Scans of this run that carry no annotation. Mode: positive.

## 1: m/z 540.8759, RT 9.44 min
Abundant (over 40%) at m/z 200.952.
Less abundant (10 to 40%) at m/z 116.970, 173.066, 201.953, 226.950, 265.967, 268.941, 293.087, 294.936, 336.925, 343.198, 388.865, 404.365, 405.936, 406.309, 430.924, 432.351, 514.901, 538.332.
Low abundance (up to 10%) at m/z 385.896, 482.379, 518.828.

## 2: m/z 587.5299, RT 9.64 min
Abundant (over 40%) at m/z 158.959, 177.010, 200.951, 223.099, 226.952, 229.099, 289.906, 320.845, 327.211, 330.965, 336.917, 337.229, 388.877, 391.310, 393.305, 404.915, 421.120, 479.307, 487.406, 541.389, 585.339, 585.945.

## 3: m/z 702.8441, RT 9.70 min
Abundant (over 40%) at m/z 226.951.
Less abundant (10 to 40%) at m/z 362.925, 430.921.
Low abundance (up to 10%) at m/z 106.953, 129.989, 158.968, 171.134, 174.935, 200.953, 227.960, 228.956, 242.929, 264.930, 294.984, 301.912, 379.923, 392.859, 419.357, 431.916, 471.307, 589.284, 637.461.

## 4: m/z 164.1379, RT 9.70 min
Abundant (over 40%) at m/z 134.096, 135.103.
Less abundant (10 to 40%) at m/z 93.072, 96.089, 106.068, 108.078, 120.079, 121.084, 136.107, 148.110, 149.120.
Low abundance (up to 10%) at m/z 119.072, 137.022, 150.120, 152.195, 162.130.

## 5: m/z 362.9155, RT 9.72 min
Abundant (over 40%) at m/z 158.966.
Less abundant (10 to 40%) at m/z 90.978, 91.040, 92.980, 150.120, 159.966, 226.949, 227.947, 230.056, 233.129, 240.056, 248.134, 249.157, 275.162, 284.305, 290.242, 303.241, 358.725, 361.232.
Low abundance (up to 10%) at m/z 179.145, 207.136.

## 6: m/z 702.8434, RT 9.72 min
Abundant (over 40%) at m/z 226.951.
Less abundant (10 to 40%) at m/z 158.967, 227.955, 294.941, 362.926.
Low abundance (up to 10%) at m/z 200.951, 229.006, 235.117, 394.312, 430.846, 430.914, 430.963, 436.823, 478.279, 498.910, 501.366, 502.869, 529.375, 566.902, 572.401, 599.414, 699.985.

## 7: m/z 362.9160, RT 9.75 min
Abundant (over 40%) at m/z 158.963.
Less abundant (10 to 40%) at m/z 90.979, 166.156, 182.894, 226.955, 230.058, 232.067, 240.074, 241.059, 251.129, 289.207, 346.208, 361.247.
Low abundance (up to 10%) at m/z 148.117, 241.080, 254.176, 359.724.

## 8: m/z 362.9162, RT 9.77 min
Abundant (over 40%) at m/z 90.977, 158.963.
Less abundant (10 to 40%) at m/z 159.111, 206.194, 226.949, 230.058, 231.065, 237.154, 242.049, 244.965, 265.137, 344.246, 361.130, 361.206.
Low abundance (up to 10%) at m/z 160.995.

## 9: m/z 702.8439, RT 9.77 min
Abundant (over 40%) at m/z 226.950.
Less abundant (10 to 40%) at m/z 158.963, 362.929.
Low abundance (up to 10%) at m/z 200.957, 227.952, 228.950, 281.931, 289.256, 293.124, 294.943, 296.941, 336.922, 337.127, 363.054, 363.927, 365.013, 391.318, 393.293, 429.830, 430.907, 475.381, 643.462.

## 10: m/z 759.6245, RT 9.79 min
Abundant (over 40%) at m/z 226.953, 391.318.
Less abundant (10 to 40%) at m/z 179.033, 184.076, 200.946, 217.088, 265.957, 294.936, 312.920, 336.929, 352.898, 362.921, 378.915, 392.323, 393.293, 393.348, 404.916, 427.107, 430.912, 575.204, 650.853, 756.603.

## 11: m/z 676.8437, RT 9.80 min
Abundant (over 40%) at m/z 200.953, 226.952.
Less abundant (10 to 40%) at m/z 197.981, 265.966, 336.926, 404.923, 472.903.
Low abundance (up to 10%) at m/z 129.987, 158.958, 189.046, 237.109, 266.972, 309.176, 335.267, 362.927, 368.884, 388.851, 390.332, 446.893, 447.377, 463.344, 531.370.

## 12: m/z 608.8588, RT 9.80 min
Abundant (over 40%) at m/z 200.952.
Less abundant (10 to 40%) at m/z 130.000, 158.964, 175.958, 187.008, 216.945, 226.953, 265.956, 268.940, 306.912, 336.936, 337.851, 342.145, 362.927, 378.323, 378.914, 380.940, 429.868, 498.853, 533.390, 606.388, 606.457.

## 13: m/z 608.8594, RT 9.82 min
Abundant (over 40%) at m/z 200.952.
Less abundant (10 to 40%) at m/z 158.963, 201.952, 226.953, 265.961, 336.928, 378.916.
Low abundance (up to 10%) at m/z 90.976, 155.108, 200.079, 242.963, 243.946, 270.969, 270.992, 295.086, 362.909, 362.940, 377.154, 403.285, 471.258, 471.344, 524.856.

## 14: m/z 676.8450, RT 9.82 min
Abundant (over 40%) at m/z 200.952, 226.952, 336.925.
Less abundant (10 to 40%) at m/z 129.982, 177.092, 200.922, 201.952, 251.089, 264.887, 265.964, 294.936, 298.914, 319.224, 334.231, 335.116, 353.183, 404.912, 439.873, 447.910, 472.893, 582.889, 593.440.

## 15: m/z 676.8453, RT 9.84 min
Abundant (over 40%) at m/z 265.962, 336.925, 404.915, 430.911.
Less abundant (10 to 40%) at m/z 200.954, 226.952, 242.916, 249.153, 268.945, 285.111, 295.192, 336.972, 337.927, 355.078, 387.328, 402.941, 458.327, 472.899, 473.900, 502.882, 540.886, 673.451.

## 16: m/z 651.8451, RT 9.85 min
Abundant (over 40%) at m/z 226.952.
Less abundant (10 to 40%) at m/z 158.964, 192.070, 200.953, 211.090, 216.921, 239.951, 240.120, 242.925, 242.947, 243.939, 243.972, 244.974, 265.954, 296.161, 310.930, 380.081, 395.197, 469.917, 517.405, 519.299, 648.446.

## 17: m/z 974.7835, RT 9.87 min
Abundant (over 40%) at m/z 226.949, 430.911, 498.902, 566.880, 770.860.
Less abundant (10 to 40%) at m/z 270.988, 294.943, 362.934, 364.929, 379.934, 427.283, 431.922, 498.953, 500.386, 500.902, 509.446, 587.554, 595.453, 626.989, 634.875, 639.474, 972.692.

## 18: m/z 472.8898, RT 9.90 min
Abundant (over 40%) at m/z 200.951.
Less abundant (10 to 40%) at m/z 135.005, 150.127, 197.970, 201.958, 226.953, 227.955, 242.932, 265.957, 270.994, 316.811, 336.921, 365.085, 411.399.
Low abundance (up to 10%) at m/z 198.077, 201.108, 255.046, 337.916, 446.908, 471.331.

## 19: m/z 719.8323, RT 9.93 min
Abundant (over 40%) at m/z 226.950.
Less abundant (10 to 40%) at m/z 158.963, 174.940, 242.938, 243.946, 261.140, 294.929, 310.900, 325.133, 362.924, 364.873, 391.316, 406.959, 433.311, 446.900, 448.808, 449.918, 472.885, 540.898, 582.857, 617.488, 665.173.

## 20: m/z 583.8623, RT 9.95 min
Abundant (over 40%) at m/z 226.950.
Less abundant (10 to 40%) at m/z 107.964, 134.999, 150.128, 158.962, 159.976, 174.961, 175.035, 175.942, 218.101, 227.956, 242.926, 252.887, 275.199, 294.931, 321.248, 334.228, 336.919, 338.935, 362.948, 394.909, 449.357.

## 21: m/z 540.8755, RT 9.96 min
Abundant (over 40%) at m/z 200.951, 336.925.
Less abundant (10 to 40%) at m/z 112.079, 158.963, 224.985, 226.951, 265.956, 265.984, 270.982, 285.089, 310.917, 333.967, 404.911, 508.810, 511.908, 538.546, 539.355.
Low abundance (up to 10%) at m/z 198.992, 243.942, 378.908, 427.853, 430.917.

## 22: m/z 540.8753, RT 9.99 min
Abundant (over 40%) at m/z 200.952.
Less abundant (10 to 40%) at m/z 135.005, 158.960, 336.940.
Low abundance (up to 10%) at m/z 129.987, 141.956, 174.964, 202.987, 208.131, 217.121, 226.948, 239.028, 242.933, 243.939, 247.057, 252.874, 270.972, 310.929, 316.030, 320.852, 539.350, 540.871.

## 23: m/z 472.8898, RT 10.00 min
Abundant (over 40%) at m/z 200.952, 471.325.
Less abundant (10 to 40%) at m/z 129.984, 135.003, 153.050, 158.967, 161.020, 209.074, 226.954, 227.947, 244.978, 253.102, 267.066, 312.868, 323.149, 387.310, 401.342, 403.322, 421.096, 471.381.
Low abundance (up to 10%) at m/z 218.963, 442.206.

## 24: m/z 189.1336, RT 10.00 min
Abundant (over 40%) at m/z 134.097, 149.119.
Less abundant (10 to 40%) at m/z 118.064, 118.963, 119.076, 120.966, 130.966, 135.101, 136.097, 143.082, 145.086, 147.102, 148.113, 162.128, 173.105, 173.134, 174.094, 174.127.
Low abundance (up to 10%) at m/z 136.113.

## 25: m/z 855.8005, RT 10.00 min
Abundant (over 40%) at m/z 226.951, 362.925.
Less abundant (10 to 40%) at m/z 158.966, 243.954, 250.132, 333.938, 336.926, 408.277, 420.887, 431.913, 432.844, 446.889, 447.906, 484.283, 515.894, 523.071, 582.874, 583.910, 608.907, 622.474, 651.870, 855.812.

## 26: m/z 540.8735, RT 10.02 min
Abundant (over 40%) at m/z 200.953.
Less abundant (10 to 40%) at m/z 129.989, 226.950, 336.925.
Low abundance (up to 10%) at m/z 132.980, 142.093, 158.962, 161.136, 168.119, 174.956, 175.072, 182.084, 197.974, 226.983, 244.959, 255.120, 265.957, 305.957, 378.913, 475.303, 483.285, 539.326.

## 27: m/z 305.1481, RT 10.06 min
Abundant (over 40%) at m/z 177.119, 193.887, 212.235, 235.139, 258.184, 275.146, 288.154.
Less abundant (10 to 40%) at m/z 277.166.

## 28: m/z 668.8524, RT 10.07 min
Abundant (over 40%) at m/z 226.951, 362.927.
Less abundant (10 to 40%) at m/z 158.960, 277.140, 294.930, 326.898, 364.937, 381.927, 447.919, 463.892, 465.982, 467.874, 469.373, 471.371, 498.906, 503.280, 531.401, 567.906, 592.942, 600.448, 635.892, 665.584.

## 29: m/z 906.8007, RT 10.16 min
Abundant (over 40%) at m/z 362.924, 430.914.
Less abundant (10 to 40%) at m/z 158.960, 226.952, 242.923, 265.958, 294.944, 363.925, 498.902, 566.891, 567.888, 634.870, 635.822, 636.871, 702.864.
Low abundance (up to 10%) at m/z 129.987, 149.017, 200.952, 216.923, 226.990, 498.955, 635.872.

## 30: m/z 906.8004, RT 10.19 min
Abundant (over 40%) at m/z 226.950, 362.925, 430.909, 498.902, 567.886.
Less abundant (10 to 40%) at m/z 158.966, 227.949, 228.951, 243.926, 286.261, 291.053, 294.936, 372.964, 391.905, 392.074, 410.858, 431.923, 499.901, 566.896, 570.868, 634.904, 698.027.

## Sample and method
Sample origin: Acropora yongei
MS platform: maXis
Material: coral tissue extract
Method: C18 UPLC, positive ESI, maXis Q-TOF
Extract: 70% methanol
Dataset: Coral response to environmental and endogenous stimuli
